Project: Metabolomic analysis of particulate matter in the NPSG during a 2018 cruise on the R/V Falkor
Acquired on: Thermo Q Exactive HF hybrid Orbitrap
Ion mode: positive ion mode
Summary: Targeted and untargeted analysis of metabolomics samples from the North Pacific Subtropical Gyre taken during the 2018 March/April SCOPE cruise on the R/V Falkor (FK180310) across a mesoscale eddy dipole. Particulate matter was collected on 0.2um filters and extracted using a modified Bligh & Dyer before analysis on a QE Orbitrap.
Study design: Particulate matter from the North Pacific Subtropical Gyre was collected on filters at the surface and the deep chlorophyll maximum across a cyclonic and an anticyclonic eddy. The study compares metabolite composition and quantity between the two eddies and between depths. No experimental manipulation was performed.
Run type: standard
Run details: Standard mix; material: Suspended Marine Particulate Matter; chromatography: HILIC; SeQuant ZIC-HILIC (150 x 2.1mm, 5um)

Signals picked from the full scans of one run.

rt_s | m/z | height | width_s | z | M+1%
910 | 396.037 | 4.2e4 | 151 | - | -
911 | 437.997 | 1.6e5 | 264 | - | -
911 | 196.093 | 1.1e5 | 15 | - | -
911 | 309.041 | 6.7e4 | 96 | - | -
911 | 544.939 | 5.1e4 | 52 | - | -
911 | 244.154 | 4.2e4 | 9 | - | -
911 | 256.263 | 4.1e4 | 14 | - | -
911 | 131.070 | 4.1e4 | 61 | - | -
911 | 136.076 | 3.9e4 | 13 | - | -
912 | 115.087 | 9.1e4 | 28 | - | -
912 | 378.212 | 5.5e4 | 138 | - | -
912 | 163.075 | 4.4e4 | 91 | - | -
912 | 80.980 | 4.4e4 | 16 | - | -
912 | 289.000 | 4.3e4 | 49 | - | -
912 | 123.112 | 4.0e4 | 11 | - | -
912 | 271.974 | 3.9e4 | 14 | - | -
912 | 285.975 | 3.9e4 | 39 | - | -
913 | 128.071 | 1.1e5 | 27 | - | -
913 | 70.066 | 1.0e5 | 25 | - | -
913 | 318.112 | 6.9e4 | 108 | - | -
913 | 145.097 | 6.1e4 | 23 | - | -
913 | 367.094 | 4.7e4 | 80 | - | -
914 | 308.990 | 1.1e5 | 301 | - | -
914 | 135.081 | 5.2e4 | 89 | - | -
914 | 254.999 | 3.9e4 | 27 | - | -
915 | 136.112 | 3.9e4 | 15 | - | -
916 | 183.036 | 8.0e4 | 111 | - | -
916 | 104.082 | 7.8e4 | 69 | - | -
917 | 226.103 | 1.1e5 | 18 | - | -
917 | 144.102 | 5.6e4 | 20 | - | -
917 | 232.154 | 4.7e4 | 53 | - | -
919 | 454.961 | 7.2e4 | 80 | - | -
921 | 207.098 | 5.1e4 | 17 | - | -
921 | 161.013 | 4.7e4 | 23 | - | -
921 | 649.883 | 4.6e4 | 29 | - | -
921 | 117.091 | 4.0e4 | 53 | - | -
922 | 137.056 | 6.4e4 | 353 | - | -
923 | 83.018 | 9.9e4 | 16 | - | -
923 | 183.032 | 7.9e4 | 7 | - | -
923 | 158.154 | 6.1e4 | 168 | - | -
923 | 128.082 | 4.6e4 | 56 | - | -
925 | 126.035 | 7.1e4 | 420 | - | -
925 | 73.077 | 3.9e4 | 33 | - | -
926 | 244.024 | 2.5e5 | 4 | - | -
926 | 212.128 | 4.1e4 | 18 | - | -
927 | 187.108 | 6.9e4 | 31 | - | -
928 | 112.087 | 5.6e4 | 9 | - | -
928 | 174.113 | 4.1e4 | 30 | - | -
928 | 126.103 | 4.0e4 | 63 | - | -
929 | 394.007 | 6.7e4 | 139 | - | -
929 | 280.999 | 4.3e4 | 89 | - | -
930 | 239.128 | 4.9e4 | 252 | - | -
930 | 244.155 | 4.2e4 | 25 | - | -
930 | 80.980 | 3.9e4 | 5 | - | -
931 | 127.076 | 8.6e4 | 107 | - | -
931 | 255.098 | 6.3e4 | 24 | - | -
931 | 648.886 | 4.4e4 | 53 | - | -
932 | 396.970 | 1.7e5 | 327 | - | -
933 | 167.093 | 4.6e4 | 58 | - | -
934 | 165.064 | 1.6e5 | 5 | - | -
934 | 267.977 | 4.4e4 | 53 | - | -
935 | 456.959 | 5.0e4 | 107 | - | -
935 | 91.030 | 5.0e4 | 123 | - | -
935 | 269.035 | 4.1e4 | 19 | - | -
937 | 192.138 | 4.1e4 | 52 | - | -
937 | 254.999 | 4.1e4 | 14 | - | -
938 | 168.596 | 6.1e4 | 24 | - | -
939 | 264.144 | 5.4e4 | 17 | - | -
939 | 309.991 | 5.1e4 | 87 | - | -
939 | 115.059 | 4.4e4 | 18 | - | -
939 | 75.100 | 4.2e4 | 18 | - | -
940 | 242.020 | 1.5e5 | 308 | - | -
940 | 247.166 | 6.1e4 | 41 | - | -
940 | 327.001 | 4.5e4 | 129 | - | -
940 | 102.128 | 4.3e4 | 22 | - | -
941 | 438.998 | 8.0e4 | 184 | - | -
943 | 350.017 | 5.9e4 | 88 | - | -
944 | 274.165 | 4.7e4 | 46 | - | -
945 | 65.012 | 4.7e4 | 209 | - | -
945 | 410.971 | 4.2e4 | 49 | - | -
946 | 161.063 | 1.9e5 | 19 | - | -
946 | 439.995 | 7.4e4 | 186 | - | -
948 | 187.097 | 5.0e4 | 185 | - | -
949 | 123.141 | 3.9e4 | 63 | - | -
950 | 215.164 | 4.8e4 | 24 | - | -
951 | 499.952 | 6.4e4 | 256 | - | -
960 | 271.154 | 4.1e4 | 9 | - | -
961 | 74.033 | 4.4e4 | 66 | - | -
963 | 179.054 | 8.5e4 | 43 | - | -
963 | 500.949 | 7.0e4 | 244 | - | -
963 | 410.971 | 5.3e4 | 5 | - | -
963 | 225.038 | 4.7e4 | 37 | - | -
964 | 229.144 | 4.9e4 | 80 | - | -
964 | 75.100 | 4.1e4 | 52 | - | -
965 | 118.123 | 6.8e4 | 452 | - | -
965 | 209.117 | 4.2e4 | 105 | - | -
965 | 543.942 | 4.7e4 | 32 | - | -
968 | 241.004 | 4.0e4 | 83 | - | -
969 | 112.087 | 4.3e4 | 16 | - | -
970 | 171.066 | 1.5e5 | 21 | - | -
970 | 172.133 | 4.1e4 | 29 | - | -
972 | 179.074 | 2.0e5 | 19 | 1 | 14
972 | 169.050 | 5.3e4 | 55 | - | -
973 | 277.111 | 1.5e5 | 20 | - | -
974 | 279.001 | 8.4e4 | 184 | - | -
974 | 161.013 | 4.0e4 | 50 | - | -
974 | 199.006 | 1.8e5 | 419 | - | -
974 | 370.991 | 6.3e4 | 87 | - | -
974 | 542.940 | 6.2e4 | 41 | - | -
974 | 199.993 | 4.0e4 | 11 | - | -
975 | 603.894 | 4.2e4 | 52 | - | -
975 | 163.075 | 3.8e4 | 23 | - | -
976 | 178.083 | 4.7e4 | 107 | - | -
976 | 280.002 | 4.3e4 | 104 | - | -
976 | 112.087 | 4.0e4 | 10 | - | -
976 | 177.026 | 4.0e4 | 39 | - | -
976 | 278.212 | 3.9e4 | 18 | - | -
977 | 270.011 | 2.1e5 | 419 | 1 | 11
977 | 498.951 | 1.0e5 | 272 | - | -
977 | 226.034 | 6.1e4 | 52 | - | -
977 | 117.055 | 4.4e4 | 22 | - | -
978 | 167.047 | 2.7e5 | 438 | - | -
978 | 142.048 | 6.4e4 | 156 | - | -
978 | 410.971 | 4.3e4 | 57 | - | -
979 | 212.128 | 4.1e4 | 26 | - | -
980 | 98.072 | 1.4e5 | 37 | - | -
980 | 83.018 | 1.0e5 | 81 | - | -
980 | 140.082 | 7.9e4 | 30 | - | -
980 | 253.143 | 4.8e4 | 8 | - | -
980 | 108.056 | 4.7e4 | 78 | - | -
980 | 274.165 | 4.2e4 | 89 | - | -
980 | 227.303 | 4.1e4 | 14 | - | -
980 | 241.155 | 4.1e4 | 24 | - | -
980 | 135.081 | 4.1e4 | 25 | - | -
981 | 140.067 | 8.6e4 | 89 | - | -
981 | 117.091 | 4.1e4 | 36 | - | -
981 | 223.133 | 3.9e4 | 34 | - | -
982 | 324.202 | 4.3e4 | 112 | - | -
983 | 73.077 | 5.4e4 | 127 | - | -
984 | 312.016 | 4.6e4 | 54 | - | -
984 | 139.087 | 3.9e4 | 5 | - | -
984 | 218.139 | 3.9e4 | 8 | - | -
985 | 151.098 | 4.3e4 | 58 | - | -
985 | 267.977 | 4.2e4 | 52 | - | -
985 | 96.056 | 3.9e4 | 24 | - | -
986 | 167.154 | 4.6e4 | 102 | - | -
988 | 329.964 | 7.8e4 | 264 | - | -
988 | 161.096 | 3.9e4 | 86 | - | -
989 | 227.300 | 3.9e4 | 22 | - | -
991 | 149.082 | 4.2e4 | 96 | - | -
991 | 253.144 | 3.9e4 | 27 | - | -
992 | 240.998 | 1.5e5 | 419 | - | -
992 | 217.006 | 8.6e4 | 12 | - | -
992 | 123.394 | 6.2e4 | 25 | - | -
993 | 183.032 | 8.4e4 | 81 | - | -
994 | 227.024 | 5.5e4 | 57 | - | -
994 | 225.038 | 3.9e4 | 9 | - | -
995 | 115.059 | 5.1e4 | 83 | - | -
995 | 138.066 | 4.9e4 | 243 | - | -
995 | 543.942 | 4.7e4 | 24 | - | -
995 | 254.999 | 3.8e4 | 29 | - | -
996 | 156.102 | 3.9e4 | 75 | - | -
999 | 151.075 | 4.1e4 | 38 | - | -
1000 | 229.016 | 3.9e4 | 229 | - | -
1001 | 143.003 | 4.5e4 | 106 | - | -
1001 | 144.031 | 4.1e4 | 61 | - | -
1002 | 202.997 | 1.0e5 | 8 | - | -
1002 | 336.326 | 6.6e4 | 38 | - | -
1002 | 274.274 | 5.0e4 | 126 | - | -
1002 | 376.233 | 4.2e4 | 14 | - | -
1003 | 102.034 | 2.5e5 | 24 | - | -
1003 | 253.965 | 5.2e4 | 15 | - | -
1003 | 277.199 | 4.5e4 | 60 | - | -
1003 | 153.055 | 4.4e4 | 159 | - | -
1003 | 95.546 | 9.1e4 | 118 | - | -
1003 | 163.075 | 4.7e4 | 26 | - | -
1004 | 127.076 | 8.0e4 | 33 | - | -
1004 | 227.302 | 4.2e4 | 16 | - | -
1004 | 128.082 | 4.1e4 | 209 | - | -
1005 | 123.092 | 4.6e4 | 110 | - | -
1006 | 102.029 | 4.3e4 | 22 | - | -
1007 | 412.947 | 3.9e4 | 8 | - | -
1008 | 225.038 | 4.3e4 | 17 | - | -
1009 | 75.100 | 3.9e4 | 10 | - | -
1010 | 84.081 | 1.2e5 | 19 | - | -
1010 | 272.009 | 4.8e4 | 12 | - | -
1011 | 150.091 | 4.3e4 | 37 | - | -
1011 | 241.155 | 3.8e4 | 49 | - | -
1012 | 210.109 | 1.1e5 | 21 | - | -
1012 | 354.978 | 7.0e4 | 198 | - | -
1012 | 251.135 | 6.5e4 | 22 | - | -
1012 | 167.093 | 3.9e4 | 21 | - | -
1013 | 135.081 | 3.9e4 | 13 | - | -
1013 | 213.149 | 3.9e4 | 66 | - | -
1015 | 501.914 | 9.5e4 | 164 | - | -
1016 | 255.159 | 4.4e4 | 59 | - | -
1017 | 165.064 | 1.4e5 | 7 | - | -
1017 | 348.202 | 4.5e4 | 131 | - | -
1017 | 227.300 | 4.2e4 | 39 | - | -
1017 | 271.154 | 4.0e4 | 19 | - | -
1019 | 316.000 | 7.1e4 | 135 | - | -
1019 | 74.033 | 4.5e4 | 31 | - | -
1020 | 199.181 | 4.2e4 | 67 | - | -
1022 | 183.032 | 7.5e4 | 16 | - | -
1022 | 250.128 | 3.9e4 | 25 | - | -
1025 | 123.112 | 4.4e4 | 26 | - | -
1027 | 72.081 | 1.5e5 | 22 | - | -
1029 | 135.081 | 3.9e4 | 22 | - | -
1030 | 127.076 | 7.9e4 | 24 | - | -
1030 | 112.087 | 4.8e4 | 16 | - | -
1031 | 96.056 | 4.8e4 | 24 | - | -
1031 | 225.038 | 4.2e4 | 11 | - | -
1031 | 544.939 | 3.8e4 | 20 | - | -
1032 | 480.940 | 5.1e4 | 231 | - | -
1033 | 83.018 | 9.9e4 | 33 | - | -
1033 | 123.965 | 8.5e4 | 60 | - | -
1033 | 243.016 | 8.0e4 | 280 | - | -
1033 | 111.067 | 4.4e4 | 157 | - | -
1033 | 209.117 | 4.1e4 | 50 | - | -
1033 | 163.133 | 4.0e4 | 18 | - | -
1034 | 336.326 | 4.1e4 | 51 | - | -
1034 | 102.536 | 4.0e4 | 14 | - | -
1037 | 308.170 | 5.1e4 | 59 | - | -
1037 | 136.087 | 4.3e4 | 26 | - | -
1038 | 183.032 | 7.2e4 | 28 | - | -
1038 | 136.996 | 4.1e4 | 20 | - | -
1040 | 145.108 | 4.8e4 | 28 | - | -
1040 | 253.965 | 3.9e4 | 14 | - | -
1041 | 112.087 | 4.7e4 | 14 | - | -
1042 | 143.011 | 8.9e4 | 248 | - | -
1043 | 116.002 | 2.4e5 | 219 | - | -
1043 | 172.133 | 4.3e4 | 45 | - | -
1043 | 712.879 | 4.1e4 | 32 | - | -
1045 | 254.999 | 4.2e4 | 23 | - | -
1046 | 127.076 | 6.7e4 | 5 | - | -
1047 | 647.883 | 5.1e4 | 192 | - | -
1048 | 130.098 | 6.9e4 | 27 | - | -
1048 | 122.689 | 6.7e4 | 15 | - | -
1048 | 108.056 | 3.8e4 | 98 | - | -
1049 | 603.894 | 4.0e4 | 24 | - | -
1049 | 150.091 | 3.8e4 | 20 | - | -
1050 | 158.093 | 5.2e4 | 23 | - | -
1051 | 250.129 | 4.0e4 | 75 | - | -
1052 | 238.115 | 1.4e5 | 22 | - | -
1052 | 176.116 | 5.1e4 | 26 | - | -
1052 | 191.957 | 4.6e4 | 131 | - | -
1052 | 232.155 | 4.3e4 | 6 | - | -
1052 | 330.965 | 4.2e4 | 31 | - | -
1052 | 289.000 | 3.9e4 | 9 | - | -
1053 | 271.008 | 2.1e5 | 421 | - | -
1053 | 112.086 | 5.3e4 | 8 | - | -
1053 | 310.988 | 4.4e4 | 190 | - | -
1053 | 136.000 | 4.1e4 | 13 | - | -
1053 | 271.154 | 3.9e4 | 18 | - | -
1055 | 127.076 | 7.8e4 | 76 | - | -
1058 | 74.531 | 4.5e4 | 24 | - | -
1058 | 278.212 | 4.1e4 | 43 | - | -
1059 | 222.057 | 6.2e4 | 195 | - | -
1059 | 649.883 | 5.1e4 | 122 | - | -
1059 | 112.087 | 4.8e4 | 7 | - | -
1061 | 256.263 | 4.8e4 | 138 | - | -
1062 | 167.061 | 4.4e4 | 105 | - | -
1062 | 308.170 | 3.9e4 | 7 | - | -
1063 | 380.228 | 4.3e4 | 190 | - | -
1064 | 280.999 | 4.4e4 | 72 | - | -
1065 | 227.299 | 3.8e4 | 41 | - | -
1066 | 227.024 | 4.4e4 | 58 | - | -
1066 | 605.893 | 3.9e4 | 37 | - | -
1067 | 178.023 | 5.9e4 | 68 | - | -
1068 | 163.075 | 4.7e4 | 67 | - | -
1068 | 112.087 | 4.4e4 | 14 | - | -
1073 | 183.036 | 7.4e4 | 187 | - | -
1074 | 83.018 | 1.1e5 | 55 | - | -
1075 | 327.001 | 4.8e4 | 142 | - | -
1079 | 280.002 | 4.1e4 | 138 | - | -
1079 | 712.879 | 4.1e4 | 31 | - | -
1079 | 112.087 | 4.2e4 | 10 | - | -
1081 | 324.202 | 3.9e4 | 6 | - | -
1082 | 156.983 | 1.4e5 | 416 | - | -
1082 | 410.971 | 4.1e4 | 58 | - | -
1083 | 171.959 | 7.0e4 | 244 | - | -
1083 | 123.112 | 4.4e4 | 7 | - | -
1083 | 648.886 | 4.3e4 | 71 | - | -
1084 | 272.009 | 4.2e4 | 25 | - | -
1084 | 172.133 | 3.9e4 | 73 | - | -
1087 | 415.982 | 6.4e4 | 128 | - | -
1087 | 102.029 | 3.8e4 | 35 | - | -
1090 | 156.102 | 4.0e4 | 17 | - | -
1092 | 232.984 | 9.6e4 | 151 | - | -
1092 | 212.128 | 3.8e4 | 10 | - | -
1093 | 285.974 | 5.0e4 | 143 | - | -
1093 | 288.181 | 4.0e4 | 8 | - | -
1094 | 496.918 | 4.9e4 | 262 | - | -
1096 | 182.024 | 1.5e5 | 357 | - | -
1096 | 117.091 | 4.4e4 | 206 | - | -
1098 | 112.087 | 5.2e4 | 21 | - | -
1102 | 140.021 | 1.4e5 | 430 | - | -
1102 | 157.028 | 9.5e4 | 168 | - | -
1102 | 328.978 | 8.2e4 | 324 | - | -
1102 | 140.082 | 5.9e4 | 48 | - | -
1103 | 177.055 | 5.1e4 | 85 | - | -
1103 | 225.038 | 5.0e4 | 36 | - | -
1103 | 289.000 | 4.0e4 | 44 | - | -
1103 | 128.071 | 4.0e4 | 121 | - | -
1104 | 83.018 | 9.7e4 | 5 | - | -
1105 | 186.113 | 4.0e4 | 33 | - | -
1105 | 102.536 | 3.9e4 | 19 | - | -
1107 | 456.959 | 5.4e4 | 78 | - | -
1108 | 185.081 | 4.3e4 | 74 | - | -
1109 | 544.939 | 4.3e4 | 106 | - | -
1109 | 115.059 | 4.1e4 | 17 | - | -
1110 | 218.003 | 7.1e4 | 60 | - | -
1110 | 74.531 | 4.4e4 | 65 | - | -
1112 | 277.199 | 4.2e4 | 102 | - | -
1112 | 237.911 | 3.9e4 | 72 | - | -
1113 | 74.033 | 4.7e4 | 80 | - | -
1113 | 146.081 | 3.9e4 | 13 | - | -
1113 | 195.102 | 3.9e4 | 31 | - | -
1114 | 202.040 | 5.2e4 | 53 | - | -
1117 | 285.975 | 4.4e4 | 66 | - | -
1117 | 187.097 | 4.1e4 | 66 | - | -
1118 | 416.979 | 6.4e4 | 53 | - | -
1119 | 605.893 | 3.9e4 | 31 | - | -
1120 | 140.082 | 6.4e4 | 18 | - | -
1120 | 256.264 | 4.3e4 | 100 | - | -
1120 | 211.097 | 4.0e4 | 52 | - | -
1121 | 97.065 | 2.6e5 | 171 | - | -
1122 | 95.050 | 6.5e4 | 90 | - | -
1122 | 227.024 | 5.6e4 | 76 | - | -
1122 | 118.986 | 5.3e4 | 14 | - | -
1122 | 152.047 | 5.0e4 | 217 | - | -
1124 | 85.077 | 1.8e5 | 4 | - | -
1124 | 103.087 | 8.0e4 | 8 | - | -
1125 | 143.003 | 4.4e4 | 60 | - | -
1125 | 71.030 | 4.0e4 | 40 | - | -
1126 | 116.989 | 1.8e5 | 9 | - | -
1126 | 114.956 | 1.8e5 | 173 | - | -
1126 | 190.956 | 1.7e5 | 260 | - | -
1126 | 173.993 | 1.7e5 | 388 | - | -
1126 | 603.894 | 4.3e4 | 59 | - | -
1127 | 141.005 | 2.7e5 | 370 | - | -
1127 | 177.026 | 5.6e4 | 117 | - | -
1127 | 411.989 | 4.1e4 | 22 | - | -
1127 | 163.075 | 4.8e4 | 53 | - | -
1127 | 149.082 | 4.2e4 | 118 | - | -
1128 | 122.689 | 5.7e4 | 37 | - | -
1130 | 127.076 | 8.3e4 | 14 | - | -
1132 | 146.081 | 5.0e4 | 42 | - | -
1135 | 112.087 | 5.3e4 | 24 | - | -
1135 | 241.004 | 4.3e4 | 59 | - | -
1135 | 255.123 | 4.3e4 | 26 | - | -
1137 | 216.005 | 1.8e5 | 182 | - | -
1138 | 74.033 | 4.8e4 | 28 | - | -
1140 | 140.082 | 5.9e4 | 27 | - | -
1141 | 144.052 | 7.6e4 | 444 | - | -
1142 | 136.000 | 4.8e4 | 53 | - | -
1143 | 105.954 | 7.1e4 | 458 | - | -
1144 | 98.978 | 7.2e4 | 34 | - | -
1144 | 161.013 | 5.0e4 | 177 | - | -
1147 | 167.050 | 4.3e4 | 15 | - | -
1150 | 306.191 | 4.7e4 | 53 | - | -
1151 | 192.954 | 4.8e4 | 125 | - | -
1151 | 543.942 | 3.9e4 | 32 | - | -
1152 | 116.002 | 2.7e5 | 88 | - | -
1154 | 112.087 | 4.2e4 | 8 | - | -
1154 | 227.301 | 4.0e4 | 111 | - | -
1155 | 157.980 | 1.5e5 | 416 | - | -
1157 | 115.059 | 4.1e4 | 10 | - | -
1160 | 233.981 | 1.0e5 | 314 | - | -
1160 | 313.143 | 4.6e4 | 73 | - | -
1165 | 136.087 | 4.2e4 | 151 | - | -
1167 | 201.021 | 5.3e4 | 27 | - | -
1167 | 136.000 | 4.5e4 | 57 | - | -
1167 | 150.091 | 4.0e4 | 40 | - | -
1169 | 140.082 | 5.8e4 | 35 | - | -
1169 | 166.098 | 4.6e4 | 136 | - | -
1170 | 112.087 | 4.6e4 | 32 | - | -
1175 | 98.991 | 4.0e4 | 16 | - | -
1175 | 183.036 | 6.9e4 | 15 | - | -
1175 | 102.029 | 4.4e4 | 73 | - | -
1175 | 544.939 | 4.1e4 | 27 | - | -
1183 | 83.039 | 7.3e4 | 33 | - | -
1183 | 98.990 | 4.9e4 | 7 | - | -
1184 | 183.032 | 7.8e4 | 44 | - | -
1185 | 167.061 | 4.2e4 | 30 | - | -
1186 | 184.057 | 5.8e4 | 61 | - | -
1187 | 276.144 | 4.8e4 | 62 | - | -
1187 | 169.050 | 4.0e4 | 49 | - | -
1188 | 195.102 | 4.0e4 | 54 | - | -
1190 | 225.038 | 4.5e4 | 80 | - | -
1192 | 140.997 | 9.8e4 | 223 | - | -
1192 | 98.995 | 8.9e4 | 293 | - | -
1192 | 149.060 | 4.9e4 | 107 | - | -
1193 | 103.087 | 4.9e4 | 33 | - | -
1194 | 173.081 | 4.3e4 | 12 | - | -
1195 | 370.991 | 4.1e4 | 20 | - | -
1195 | 153.055 | 3.9e4 | 38 | - | -
1196 | 112.087 | 4.5e4 | 10 | - | -
1197 | 98.991 | 6.5e4 | 15 | - | -
1198 | 127.076 | 7.2e4 | 117 | - | -
